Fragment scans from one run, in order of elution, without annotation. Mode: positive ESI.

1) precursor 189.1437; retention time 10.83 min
118.975 : 177; 120.078 : 163; 132.081 : 160; 134.097 : 999; 147.098 : 168; 149.122 : 722; 150.120 : 300; 157.091 : 185; 159.100 : 168; 160.115 : 297

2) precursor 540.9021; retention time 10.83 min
120.998 : 155; 132.987 : 142; 135.004 : 278; 158.964 : 157; 200.954 : 999; 201.164 : 160; 265.960 : 224; 270.078 : 162; 270.982 : 178; 539.316 : 139

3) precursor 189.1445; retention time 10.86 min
134.096 : 999; 135.100 : 199; 148.112 : 119; 149.122 : 291; 150.124 : 192; 159.093 : 96; 160.109 : 92; 172.118 : 98; 173.111 : 103; 174.118 : 141

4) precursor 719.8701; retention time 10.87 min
123.042 : 185; 226.953 : 999; 242.922 : 455; 243.946 : 382; 310.925 : 233; 319.145 : 188; 336.925 : 241; 393.295 : 182; 420.893 : 182; 717.529 : 182

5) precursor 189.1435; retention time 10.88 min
134.095 : 999; 135.104 : 325; 149.120 : 555; 160.095 : 117; 173.078 : 283; 173.101 : 169; 174.116 : 144; 175.113 : 111; 175.136 : 161; 189.140 : 200

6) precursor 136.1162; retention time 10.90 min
91.058 : 69; 103.017 : 43; 106.066 : 305; 107.071 : 69; 120.082 : 620; 121.089 : 999; 122.093 : 153; 132.086 : 78; 134.098 : 273; 136.115 : 232

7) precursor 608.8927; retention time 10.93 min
158.962 : 77; 197.988 : 102; 200.954 : 999; 226.956 : 207; 270.974 : 77; 294.141 : 76; 336.934 : 101; 404.917 : 129; 446.906 : 73; 606.419 : 78

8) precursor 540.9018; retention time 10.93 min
129.989 : 142; 158.967 : 174; 197.971 : 142; 200.955 : 999; 201.962 : 166; 226.947 : 264; 270.050 : 163; 336.919 : 179; 380.125 : 155; 539.356 : 144

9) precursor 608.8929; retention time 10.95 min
200.953 : 968; 226.954 : 388; 253.143 : 151; 336.932 : 999; 337.935 : 181; 404.916 : 781; 406.932 : 184; 434.896 : 156; 471.031 : 167; 607.381 : 282

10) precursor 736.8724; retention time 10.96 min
150.124 : 175; 158.966 : 418; 226.955 : 999; 253.118 : 184; 260.944 : 184; 294.935 : 259; 297.001 : 184; 362.930 : 235; 430.925 : 331; 434.880 : 187

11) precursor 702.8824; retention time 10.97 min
158.966 : 123; 159.970 : 43; 175.954 : 45; 226.952 : 999; 227.957 : 65; 228.949 : 39; 294.940 : 110; 362.927 : 265; 430.919 : 74; 565.830 : 39

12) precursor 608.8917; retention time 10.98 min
197.973 : 130; 200.954 : 999; 226.954 : 416; 242.932 : 126; 265.959 : 123; 270.976 : 200; 336.935 : 473; 340.133 : 124; 394.339 : 136; 453.161 : 119

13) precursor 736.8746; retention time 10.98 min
150.136 : 246; 226.953 : 999; 294.940 : 200; 362.921 : 314; 394.897 : 272; 416.870 : 200; 430.917 : 432; 430.990 : 210; 465.883 : 242; 566.888 : 291

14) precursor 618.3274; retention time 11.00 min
158.970 : 124; 216.931 : 107; 315.059 : 177; 333.069 : 130; 335.070 : 157; 336.943 : 105; 521.223 : 999; 522.229 : 236; 523.225 : 284; 524.224 : 105

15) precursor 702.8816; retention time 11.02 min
158.964 : 119; 163.073 : 50; 226.952 : 999; 244.964 : 41; 289.834 : 41; 294.936 : 93; 362.926 : 279; 430.914 : 137; 431.109 : 41; 699.602 : 50

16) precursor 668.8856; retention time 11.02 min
158.964 : 267; 226.950 : 999; 269.130 : 188; 294.170 : 237; 362.927 : 462; 397.050 : 188; 430.913 : 241; 462.882 : 228; 514.881 : 201; 566.901 : 234

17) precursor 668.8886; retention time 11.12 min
226.952 : 999; 243.941 : 272; 281.139 : 215; 362.927 : 297; 394.879 : 208; 430.913 : 399; 431.923 : 212; 533.440 : 226; 566.871 : 198; 620.895 : 198

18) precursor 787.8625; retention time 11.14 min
158.957 : 215; 226.952 : 999; 294.944 : 378; 336.934 : 238; 430.795 : 215; 447.911 : 459; 514.871 : 430; 552.867 : 244; 583.864 : 335; 651.879 : 283

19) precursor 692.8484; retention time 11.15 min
226.951 : 999; 265.963 : 280; 294.930 : 203; 352.900 : 243; 362.926 : 369; 363.945 : 194; 420.888 : 307; 421.887 : 403; 422.878 : 310; 430.906 : 243

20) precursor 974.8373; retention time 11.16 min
226.953 : 316; 362.926 : 264; 430.916 : 999; 431.927 : 169; 463.365 : 133; 498.910 : 485; 499.920 : 195; 566.889 : 330; 568.912 : 155; 634.874 : 193

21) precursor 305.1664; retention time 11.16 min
212.233 : 999; 222.131 : 529; 291.182 : 617; 301.839 : 543; 302.711 : 323

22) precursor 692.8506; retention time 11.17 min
158.968 : 319; 174.953 : 211; 200.956 : 313; 216.925 : 365; 226.951 : 999; 270.979 : 182; 352.894 : 240; 362.934 : 319; 404.898 : 237; 427.189 : 180

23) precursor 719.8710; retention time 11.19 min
158.966 : 258; 200.949 : 248; 226.953 : 999; 242.932 : 196; 243.945 : 226; 270.977 : 300; 294.937 : 420; 430.913 : 206; 469.925 : 142; 717.660 : 155

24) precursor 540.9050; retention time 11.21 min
129.990 : 305; 130.967 : 135; 135.003 : 210; 158.967 : 251; 200.952 : 999; 209.072 : 158; 226.948 : 331; 268.960 : 150; 298.906 : 137; 336.934 : 135

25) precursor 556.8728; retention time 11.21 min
158.965 : 430; 166.957 : 200; 200.951 : 270; 216.924 : 333; 226.953 : 999; 230.936 : 190; 286.042 : 256; 293.144 : 210; 349.203 : 236; 355.236 : 206

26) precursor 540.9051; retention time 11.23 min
129.988 : 100; 130.995 : 106; 200.953 : 999; 202.988 : 129; 210.953 : 106; 223.095 : 102; 337.068 : 104; 408.236 : 104; 499.398 : 142; 539.283 : 131

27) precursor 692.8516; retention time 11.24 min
165.098 : 227; 200.956 : 357; 216.923 : 555; 226.950 : 999; 286.042 : 178; 294.932 : 217; 336.927 : 208; 401.927 : 185; 416.366 : 214; 472.893 : 276

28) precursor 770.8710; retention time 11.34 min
158.967 : 56; 226.951 : 999; 277.108 : 51; 291.038 : 56; 294.934 : 130; 362.927 : 477; 430.915 : 318; 498.909 : 108; 641.542 : 49; 702.853 : 54

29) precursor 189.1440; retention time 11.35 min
132.081 : 142; 133.101 : 139; 134.097 : 999; 135.100 : 375; 145.092 : 145; 148.116 : 185; 149.120 : 627; 150.122 : 145; 159.100 : 145; 174.107 : 137

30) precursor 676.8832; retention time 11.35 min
158.963 : 469; 200.952 : 606; 226.949 : 570; 336.928 : 927; 404.918 : 999; 472.901 : 606; 473.909 : 368; 474.951 : 252; 540.888 : 371; 650.876 : 346

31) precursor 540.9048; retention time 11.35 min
132.985 : 173; 158.964 : 634; 174.931 : 170; 200.951 : 999; 226.949 : 176; 266.973 : 161; 283.264 : 192; 367.155 : 180; 402.126 : 161; 539.383 : 189

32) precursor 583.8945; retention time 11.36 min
158.967 : 215; 159.972 : 164; 175.963 : 190; 200.951 : 196; 226.953 : 999; 243.943 : 283; 244.973 : 238; 270.987 : 180; 279.136 : 241; 552.346 : 225

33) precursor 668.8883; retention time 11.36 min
158.965 : 212; 179.064 : 182; 226.952 : 999; 243.943 : 166; 394.271 : 174; 394.887 : 220; 430.915 : 343; 566.895 : 264; 602.837 : 174; 612.841 : 174

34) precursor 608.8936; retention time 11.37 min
135.004 : 89; 200.953 : 999; 226.954 : 190; 243.944 : 94; 268.939 : 134; 270.975 : 151; 305.177 : 99; 320.958 : 88; 345.224 : 87; 606.397 : 102

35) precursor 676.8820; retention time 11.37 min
135.003 : 159; 158.962 : 146; 200.952 : 694; 226.953 : 999; 230.927 : 162; 336.929 : 620; 379.914 : 159; 404.916 : 268; 446.917 : 151; 512.118 : 154

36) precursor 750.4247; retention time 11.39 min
200.955 : 176; 216.921 : 134; 226.950 : 192; 270.981 : 124; 352.892 : 116; 354.910 : 124; 709.385 : 999; 710.393 : 306; 711.391 : 378; 712.394 : 284

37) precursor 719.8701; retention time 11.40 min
175.954 : 148; 226.953 : 999; 242.926 : 153; 244.921 : 138; 310.930 : 206; 311.018 : 130; 328.937 : 130; 404.918 : 241; 447.907 : 231; 462.863 : 151

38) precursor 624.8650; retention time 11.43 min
135.006 : 174; 158.964 : 264; 200.950 : 186; 216.922 : 339; 218.924 : 195; 226.953 : 999; 227.953 : 171; 283.272 : 168; 285.117 : 186; 437.180 : 192

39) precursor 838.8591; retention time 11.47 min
158.964 : 138; 226.953 : 574; 294.944 : 173; 362.928 : 924; 430.916 : 999; 431.901 : 95; 431.930 : 215; 498.906 : 344; 499.905 : 104; 566.893 : 276

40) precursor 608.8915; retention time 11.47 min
129.989 : 72; 132.995 : 103; 200.953 : 999; 226.951 : 174; 267.966 : 89; 309.136 : 81; 327.242 : 71; 336.933 : 124; 339.153 : 102; 446.917 : 84

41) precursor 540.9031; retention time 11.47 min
129.992 : 97; 135.003 : 184; 135.048 : 97; 158.963 : 171; 177.118 : 97; 200.952 : 999; 202.991 : 97; 226.951 : 240; 265.961 : 97; 270.975 : 224

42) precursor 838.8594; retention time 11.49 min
226.954 : 694; 294.937 : 219; 362.927 : 535; 363.925 : 149; 430.915 : 999; 431.917 : 165; 432.915 : 147; 498.899 : 329; 566.888 : 164; 635.870 : 78

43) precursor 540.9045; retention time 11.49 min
123.042 : 226; 129.990 : 159; 135.001 : 218; 158.964 : 309; 200.953 : 999; 265.965 : 181; 267.064 : 156; 310.935 : 161; 461.259 : 178; 516.341 : 173

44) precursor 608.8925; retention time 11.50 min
158.962 : 374; 200.953 : 999; 202.997 : 120; 203.968 : 138; 226.951 : 269; 250.178 : 151; 270.975 : 201; 336.927 : 321; 562.058 : 127; 606.327 : 129

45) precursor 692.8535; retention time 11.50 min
138.060 : 264; 200.958 : 235; 216.922 : 871; 226.951 : 999; 270.980 : 549; 315.148 : 248; 352.890 : 367; 406.966 : 244; 504.892 : 260; 506.414 : 264

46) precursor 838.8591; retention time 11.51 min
158.964 : 307; 173.084 : 183; 226.953 : 999; 294.941 : 261; 362.928 : 899; 430.917 : 953; 431.918 : 164; 498.908 : 648; 566.886 : 226; 634.879 : 115

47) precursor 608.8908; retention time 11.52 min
158.969 : 173; 200.952 : 857; 226.954 : 261; 265.964 : 284; 270.979 : 346; 336.928 : 999; 404.918 : 516; 472.905 : 328; 606.402 : 160; 606.883 : 165

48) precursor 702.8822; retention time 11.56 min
158.965 : 112; 200.949 : 55; 226.951 : 999; 227.952 : 59; 249.202 : 40; 294.938 : 234; 295.944 : 65; 362.927 : 111; 430.915 : 137; 503.307 : 41

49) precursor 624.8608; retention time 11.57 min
158.964 : 213; 200.951 : 542; 216.924 : 450; 218.925 : 203; 226.952 : 999; 270.979 : 192; 285.002 : 213; 336.884 : 203; 352.907 : 216; 622.411 : 258

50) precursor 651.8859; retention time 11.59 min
200.950 : 272; 226.952 : 999; 242.924 : 185; 244.929 : 182; 265.962 : 257; 294.943 : 197; 310.925 : 166; 311.926 : 209; 502.889 : 191; 649.556 : 176

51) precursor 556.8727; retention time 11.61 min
200.949 : 358; 216.922 : 227; 226.951 : 999; 298.905 : 169; 304.922 : 158; 352.897 : 276; 430.938 : 199; 434.891 : 204; 522.290 : 153; 555.320 : 161

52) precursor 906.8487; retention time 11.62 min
158.965 : 193; 226.952 : 580; 294.941 : 182; 362.926 : 628; 430.912 : 999; 472.905 : 126; 498.905 : 748; 500.907 : 129; 566.887 : 437; 634.876 : 238

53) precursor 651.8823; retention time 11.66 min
107.966 : 220; 122.952 : 206; 135.003 : 191; 158.961 : 232; 175.031 : 182; 190.949 : 177; 200.952 : 321; 226.950 : 999; 380.943 : 200; 404.923 : 229

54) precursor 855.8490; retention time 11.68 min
200.952 : 203; 226.953 : 999; 242.931 : 200; 379.914 : 272; 422.897 : 181; 447.409 : 181; 447.899 : 315; 449.921 : 187; 513.961 : 200; 591.003 : 194

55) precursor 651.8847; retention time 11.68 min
158.964 : 246; 200.951 : 149; 216.920 : 162; 226.953 : 999; 227.963 : 256; 242.924 : 234; 243.937 : 196; 244.914 : 147; 294.947 : 186; 362.918 : 184

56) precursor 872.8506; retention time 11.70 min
135.002 : 138; 226.951 : 999; 291.188 : 166; 404.919 : 140; 430.910 : 344; 530.868 : 145; 566.876 : 270; 735.846 : 201; 772.859 : 140; 804.790 : 140

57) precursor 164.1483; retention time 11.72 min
120.080 : 92; 121.086 : 73; 134.074 : 64; 134.097 : 879; 135.104 : 999; 136.115 : 87; 136.953 : 67; 148.112 : 196; 149.121 : 125; 164.145 : 118

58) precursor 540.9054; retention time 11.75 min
121.103 : 133; 158.969 : 140; 200.952 : 999; 226.955 : 233; 243.947 : 138; 265.962 : 138; 270.977 : 133; 310.922 : 135; 312.103 : 133; 508.803 : 140

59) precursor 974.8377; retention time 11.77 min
158.966 : 255; 226.951 : 999; 294.942 : 244; 362.929 : 879; 430.912 : 696; 498.902 : 637; 566.890 : 547; 567.898 : 275; 634.881 : 225; 702.871 : 342

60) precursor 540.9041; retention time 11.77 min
129.991 : 151; 135.007 : 300; 200.953 : 999; 202.951 : 162; 226.955 : 359; 270.981 : 154; 271.109 : 167; 282.288 : 170; 371.148 : 170; 474.317 : 170

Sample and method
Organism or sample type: Acropora yongei
Mass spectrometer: maXis
Method: C18 UPLC, positive ESI, maXis Q-TOF
Extract: 70% methanol
Material: coral tissue extract
Data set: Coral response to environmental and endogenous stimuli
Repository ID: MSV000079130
